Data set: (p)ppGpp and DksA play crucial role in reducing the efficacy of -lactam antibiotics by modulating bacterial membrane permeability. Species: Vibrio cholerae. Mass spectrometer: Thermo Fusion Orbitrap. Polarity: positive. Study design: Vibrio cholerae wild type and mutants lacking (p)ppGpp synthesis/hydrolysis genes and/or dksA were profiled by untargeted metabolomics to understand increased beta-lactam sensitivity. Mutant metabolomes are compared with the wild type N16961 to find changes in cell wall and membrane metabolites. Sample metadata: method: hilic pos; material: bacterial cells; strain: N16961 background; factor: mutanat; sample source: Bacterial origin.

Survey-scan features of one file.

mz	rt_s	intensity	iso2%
112.0366	191	2.4e4	-
361.1395	191	2.1e4	-
396.1265	191	2.0e4	-
526.2551	191	1.7e4	-
297.8716	191	1.7e4	-
299.8689	191	1.4e4	-
151.0035	191	1.4e4	-
558.7774	191	1.3e4	-
189.9604	191	1.2e4	-
324.8906	191	9.0e3	-
381.2174	191	8.6e3	-
135.0666	191	8.2e3	-
111.9789	191	7.4e3	-
617.1957	191	5.4e3	-
187.9623	193	6.8e4	-
293.2435	193	5.5e4	-
170.1036	193	5.2e4	-
192.1747	193	3.2e4	-
171.9884	193	2.8e4	-
139.9147	193	2.5e4	-
213.8472	193	2.3e4	-
287.7799	193	1.6e4	-
357.8275	193	1.6e4	-
289.7771	193	1.6e4	-
355.8302	193	1.4e4	-
372.0931	193	1.4e4	-
207.9651	193	1.2e4	-
188.8253	193	1.1e4	-
112.1201	193	1.1e4	-
245.1496	193	1.1e4	-
292.2200	193	9.5e3	-
215.8445	193	9.5e3	-
256.2636	193	9.1e3	-
205.1183	193	9.0e3	-
375.7988	193	7.3e3	-
290.2691	193	7.2e3	-
286.2378	193	7.1e3	-
354.2259	193	6.8e3	-
372.2494	195	6.6e4	-
262.7580	195	4.6e4	-
260.7608	195	4.1e4	-
336.6907	195	3.5e4	-
338.6880	195	2.6e4	-
334.6934	195	2.5e4	-
320.7167	195	2.0e4	-
264.7555	195	2.0e4	-
468.5818	195	1.9e4	-
470.5791	195	1.8e4	-
412.6207	195	1.7e4	-
363.7095	195	1.6e4	-
505.6925	195	1.5e4	-
410.6233	195	1.5e4	-
318.7195	195	1.4e4	-
484.5556	195	1.4e4	-
322.7140	195	1.4e4	-
373.8015	195	1.3e4	-
523.6639	195	1.3e4	-
361.7124	195	1.2e4	-
243.1829	195	1.2e4	-
394.2312	195	1.1e4	-
521.6666	195	1.0e4	-
347.7358	195	8.1e3	-
112.1209	195	7.1e3	-
248.7814	195	6.8e3	-
266.0538	195	6.8e3	-
477.3090	197	2.9e4	-
410.2052	197	2.8e4	-
246.7840	197	2.0e4	-
394.6494	197	1.3e4	-
418.0872	198	5.2e4	-
339.1412	198	4.1e4	-
530.8389	198	2.6e4	-
430.3025	198	2.1e4	-
512.8675	198	1.9e4	-
402.1134	198	1.7e4	-
98.9190	198	6.7e3	-
418.9323	200	6.0e4	-
365.0026	200	4.8e4	-
407.9955	200	2.7e4	-
420.9298	200	2.7e4	-
445.9514	200	2.2e4	-
366.9998	200	2.0e4	-
514.8650	200	1.9e4	-
532.8364	200	1.8e4	-
796.9224	200	1.8e4	-
528.8417	200	1.7e4	-
454.9092	200	1.5e4	-
782.9455	200	1.3e4	-
378.1156	200	1.3e4	-
402.9583	200	1.2e4	-
456.9064	200	1.2e4	-
438.9350	200	9.7e3	-
800.9175	200	9.7e3	-
502.2437	200	7.3e3	-
297.2400	200	7.3e3	-
228.0978	200	7.1e3	-
359.2290	200	6.6e3	-
72.0809	200	5.8e3	-
722.9898	202	7.0e4	-
724.9868	202	5.5e4	26
220.1179	202	3.9e4	-
140.0019	202	3.5e4	-
707.0159	202	3.1e4	-
650.0612	202	2.3e4	-
798.9196	202	1.6e4	-
200.1646	202	1.4e4	-
635.0802	202	1.3e4	-
460.2692	202	9.3e3	-
187.1263	202	6.2e3	-
511.1942	202	5.6e3	-
137.0267	204	2.0e4	-
314.0636	204	1.6e4	-
137.0635	204	1.6e4	-
242.1387	204	1.3e4	-
975.0964	204	1.2e4	-
496.1788	204	1.2e4	-
136.9515	204	1.1e4	-
269.1436	204	1.1e4	-
137.0285	204	1.0e4	-
307.1118	204	9.9e3	-
320.2878	204	9.1e3	-
652.0398	204	8.5e3	-
334.1762	204	6.0e3	-
137.0656	206	2.3e4	-
534.1691	206	1.7e4	-
302.2326	206	1.5e4	-
289.0544	206	1.3e4	-
676.0762	206	1.1e4	-
405.1267	206	7.4e3	-
158.0964	206	6.0e3	-
171.1492	207	6.4e4	-
224.0778	207	4.6e4	-
651.0548	207	4.5e4	-
137.0306	207	1.6e4	-
269.0337	207	1.1e4	-
130.0499	207	8.4e3	-
253.0567	207	8.2e3	-
436.2542	207	7.6e3	-
269.1401	207	7.5e3	-
229.0410	207	6.7e3	-
262.1802	207	6.3e3	-
323.0389	209	6.5e4	-
322.0548	209	4.0e4	-
651.0366	209	3.3e4	-
201.4181	209	3.3e4	-
709.0127	209	2.5e4	-
881.1610	209	2.1e4	-
202.1536	209	1.9e4	-
315.1493	209	1.6e4	-
723.9931	209	1.4e4	-
296.2099	209	1.3e4	-
202.3511	209	1.0e4	-
977.0946	209	1.0e4	-
921.1372	209	9.9e3	-
530.1148	209	9.2e3	-
211.0688	209	8.8e3	-
115.0754	209	8.4e3	-
346.2223	209	7.9e3	-
738.5280	209	7.4e3	-
342.1774	209	7.4e3	-
588.1201	209	7.1e3	-
323.2986	209	6.9e3	-
366.0061	209	6.9e3	-
137.0686	209	6.1e3	-
805.2497	209	5.6e3	-
153.1274	209	5.5e3	-
123.0917	209	5.4e3	-
102.0914	211	7.3e4	-
124.0394	211	5.1e4	-
175.0017	211	4.3e4	-
202.9459	211	4.3e4	-
284.0989	211	3.9e4	-
266.0884	211	3.8e4	-
591.1196	211	3.6e4	-
189.0870	211	3.5e4	-
901.1640	211	2.8e4	-
137.4730	211	2.4e4	-
136.6207	211	2.4e4	-
991.0706	211	1.9e4	82
305.6201	211	1.8e4	-
390.1619	211	1.8e4	-
308.4780	211	1.7e4	-
144.0655	211	1.5e4	-
270.2642	211	1.4e4	-
203.0810	211	1.2e4	-
282.0834	211	9.4e3	-
552.1795	211	8.3e3	-
760.9457	211	8.1e3	-
307.1071	211	8.0e3	-
301.0779	211	7.7e3	-
310.0396	211	7.0e3	-
617.1970	211	6.9e3	-
90.0551	211	5.5e3	-
287.2216	211	5.4e3	-
572.1252	211	5.2e3	-
306.2640	211	5.2e3	-
203.1773	212	6.6e4	-
553.1637	212	4.5e4	-
158.1539	212	4.4e4	-
633.0832	212	3.5e4	-
202.1441	212	3.2e4	-
137.0257	212	2.3e4	-
430.1569	212	2.1e4	-
262.0337	212	2.0e4	-
110.0350	212	2.0e4	-
119.0353	212	1.9e4	-
396.1896	212	1.8e4	-
865.1871	212	1.5e4	-
267.9196	212	1.4e4	-
843.2055	212	1.4e4	-
312.1304	212	1.4e4	-
202.0112	212	1.3e4	-
903.1621	212	1.2e4	-
292.0672	212	1.0e4	-
343.1363	212	7.5e3	-
293.0285	212	5.8e3	-
401.1304	212	5.7e3	-
557.1349	212	5.5e3	-
762.9430	212	5.5e3	-
303.0938	212	5.4e3	-
597.1066	214	5.7e4	-
535.1533	214	4.4e4	-
260.1605	214	3.9e4	-
358.2336	214	2.0e4	-
635.0629	214	1.6e4	-
492.1586	214	1.4e4	-
167.0815	214	1.4e4	-
137.1403	214	1.3e4	-
283.0674	214	1.2e4	-
404.1427	214	1.0e4	-
839.2887	214	9.4e3	-
203.0855	214	9.3e3	-
653.0351	214	9.1e3	-
882.1640	214	8.8e3	-
416.2865	214	8.0e3	-
203.2229	214	6.5e3	-
306.7282	214	6.1e3	-
604.1517	214	6.0e3	-
611.0928	214	5.7e3	-
292.0733	216	5.4e4	-
573.1090	216	5.0e4	-
313.1254	216	3.4e4	-
590.1356	216	2.1e4	-
286.0864	216	1.9e4	-
304.0444	216	1.3e4	-
210.0760	216	1.2e4	-
561.1562	216	1.1e4	-
902.1671	216	1.0e4	-
367.0563	216	7.9e3	-
255.0724	216	7.5e3	-
581.1329	216	7.3e3	-
279.0841	216	6.9e3	-
159.0277	216	6.7e3	-
159.1128	216	5.7e3	-
455.1655	216	5.5e3	-
325.1255	218	3.5e4	-
329.0258	218	2.9e4	-
328.1380	218	1.7e4	-
137.0610	218	1.3e4	-
272.0957	218	8.9e3	-
304.1870	218	6.8e3	-
325.0372	218	5.7e3	-
233.1496	219	4.1e4	-
385.3425	219	3.3e4	-
306.9780	219	1.0e4	-
324.0423	219	8.2e3	-
543.3866	219	8.1e3	-
485.3334	221	4.1e4	-
314.0917	221	2.0e4	-
784.1333	221	1.3e4	-
536.1848	221	1.2e4	-
203.1391	221	1.0e4	-
507.3155	221	9.7e3	-
800.1067	223	5.5e4	43
442.1195	223	4.0e4	-
523.2895	223	2.8e4	-
574.1409	223	1.5e4	-
451.1434	223	7.6e3	-
421.1343	223	6.8e3	-
532.0260	225	2.4e4	-
605.9587	225	2.4e4	-
496.0493	225	1.4e4	-
460.2695	225	1.1e4	-
423.1486	225	9.2e3	-
454.9092	225	8.8e3	-
681.8884	225	8.7e3	-
480.0752	225	8.5e3	-
667.1017	225	7.3e3	-
298.1147	227	4.1e4	-
210.0622	227	1.8e4	-
607.9559	227	1.7e4	-
530.8390	227	1.6e4	-
591.9817	227	1.4e4	-
589.9843	227	1.3e4	-
512.8680	227	1.1e4	-
683.0755	227	1.1e4	-
166.0723	227	1.0e4	-
514.8653	227	9.2e3	-
755.8208	227	7.1e3	-
132.0656	227	6.1e3	-
210.1098	228	4.5e4	-
258.1700	228	4.4e4	-
336.0705	228	1.6e4	-
326.1573	228	6.6e3	-
552.0676	228	5.2e3	-
511.1941	228	5.2e3	-
248.0181	230	1.9e4	-
182.0785	230	1.6e4	-
263.9452	230	1.2e4	-
151.5597	230	9.6e3	-
290.1711	230	9.3e3	-
334.1120	230	8.6e3	-
247.9713	230	8.4e3	-
166.0360	230	8.3e3	-
167.0676	230	7.7e3	-
152.5563	230	7.7e3	-
180.0629	230	7.6e3	-
440.8267	230	6.8e3	-
359.8598	230	5.9e3	-
227.2231	230	5.2e3	-
413.8076	232	3.9e4	-
411.8103	232	2.9e4	-
488.9272	232	2.8e4	-
566.0441	232	2.0e4	-
472.9533	232	1.6e4	-
181.0469	232	1.5e4	-
561.6728	232	1.3e4	-
306.1170	232	1.0e4	-
363.0440	232	9.4e3	-
221.0184	232	7.0e3	-
664.4576	232	6.7e3	-
135.0302	232	6.7e3	-
379.0181	232	6.2e3	-
636.7922	232	5.9e3	-
342.0593	232	5.2e3	-
183.0625	234	6.6e4	-
153.0538	234	6.2e4	-
168.0516	234	4.8e4	-
211.9945	234	3.4e4	-
191.0096	234	2.9e4	-
490.9245	234	2.9e4	-
184.0465	234	2.5e4	-
627.1871	234	1.7e4	-
457.1094	234	1.7e4	-
550.0702	234	1.6e4	-
474.9505	234	1.5e4	-
337.8777	234	1.4e4	-
414.9947	234	1.3e4	-
219.0027	234	1.3e4	-
304.2482	234	1.3e4	-
257.9427	234	1.2e4	-
339.8750	234	1.2e4	-
399.8309	234	1.1e4	-
492.9221	234	9.1e3	-
568.0417	234	8.8e3	-
622.8157	234	7.6e3	-
419.1536	234	7.5e3	-
485.7430	234	6.6e3	-
564.8570	234	6.6e3	-
438.8294	234	6.4e3	-
381.8597	234	6.3e3	-
152.0744	234	6.2e3	-
559.6759	234	5.7e3	-
258.9742	234	5.5e3	-
712.7222	234	5.4e3	-
325.0881	235	3.5e4	-
155.0676	235	2.6e4	-
397.8336	235	2.6e4	-
154.0836	235	2.5e4	-
395.8364	235	2.1e4	-
153.0407	235	1.7e4	-
415.8051	235	1.6e4	-
563.6701	235	1.3e4	-
545.6987	235	1.2e4	-
487.7402	235	1.0e4	-
197.1146	235	9.3e3	-
547.6960	235	8.7e3	-
140.0567	235	8.5e3	-
375.8337	235	8.4e3	-
640.7873	235	7.7e3	-
109.0761	235	7.7e3	-
638.7895	235	7.6e3	-
364.8969	235	6.9e3	-
304.1032	235	6.9e3	-
152.0798	235	6.7e3	-
170.0965	235	6.6e3	-
241.9477	235	6.4e3	-
531.0422	235	6.1e3	-
263.1000	237	1.2e4	-
471.7663	237	8.8e3	-
635.6053	237	7.8e3	-
417.9485	237	6.5e3	-
637.6029	237	6.0e3	-
202.0126	237	5.9e3	-
619.6318	237	5.7e3	-
543.7018	237	5.4e3	-
427.3784	237	5.3e3	-
243.1830	239	1.6e4	-
156.0516	239	1.3e4	-
290.0860	239	1.1e4	-
